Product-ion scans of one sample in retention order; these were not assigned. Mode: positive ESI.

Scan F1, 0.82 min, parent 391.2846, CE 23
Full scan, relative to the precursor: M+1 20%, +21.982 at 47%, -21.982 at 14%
56.847	100
59.285	100
242.365	94
68.213	92
102.927	90
148.509	89
237.314	87
270.981	87

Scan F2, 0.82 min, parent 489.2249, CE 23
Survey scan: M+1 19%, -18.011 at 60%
489.225	100
228.972	8
400.984	8
249.788	7
105.093	6
100.053	6
87.895	6
359.403	6
102.086	6

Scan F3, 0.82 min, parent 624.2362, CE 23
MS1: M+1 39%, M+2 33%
89.952	100
100.066	93
69.953	91
471.076	90
399.259	88
344.923	86
72.878	77

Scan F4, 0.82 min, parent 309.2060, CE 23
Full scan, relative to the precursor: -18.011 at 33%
260.012	100
70.878	97
57.044	97
79.950	94
69.087	92
151.122	91

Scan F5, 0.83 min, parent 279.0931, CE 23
279.093	100
228.966	6
113.122	5
184.033	5
183.990	4
212.210	4

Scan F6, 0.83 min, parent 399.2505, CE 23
228.959	100
228.974	72
362.117	33
139.976	32

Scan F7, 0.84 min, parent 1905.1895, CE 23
1241.281	100
267.049	94
276.421	88
1042.385	87
898.698	85
163.747	84
198.975	83
1415.627	79
495.544	77

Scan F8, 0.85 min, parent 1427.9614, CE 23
218.331	100
151.525	89
177.129	87
778.895	78

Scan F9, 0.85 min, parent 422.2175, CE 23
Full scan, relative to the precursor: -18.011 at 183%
124.040	100
347.383	86
51.044	82
270.913	81
92.863	76
51.913	76
73.105	65

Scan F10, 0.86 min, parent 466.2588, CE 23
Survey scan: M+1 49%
112.620	100
412.181	79
111.854	78
133.446	77
107.811	71

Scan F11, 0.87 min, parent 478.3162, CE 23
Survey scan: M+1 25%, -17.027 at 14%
71.029	100
242.755	94
77.915	88
72.074	86

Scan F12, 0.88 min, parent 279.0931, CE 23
54.918	100
254.767	95
136.102	85
64.917	78
88.978	71

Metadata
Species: Homo sapiens
MS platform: Thermo Orbitrap Exploris 240
Strain: HFF-hTERT fibroblasts
Treatment: HCMV infection (TB40/E-GFP)
Time: 72 hours post infection
Material: cultured fibroblast cells
Sample: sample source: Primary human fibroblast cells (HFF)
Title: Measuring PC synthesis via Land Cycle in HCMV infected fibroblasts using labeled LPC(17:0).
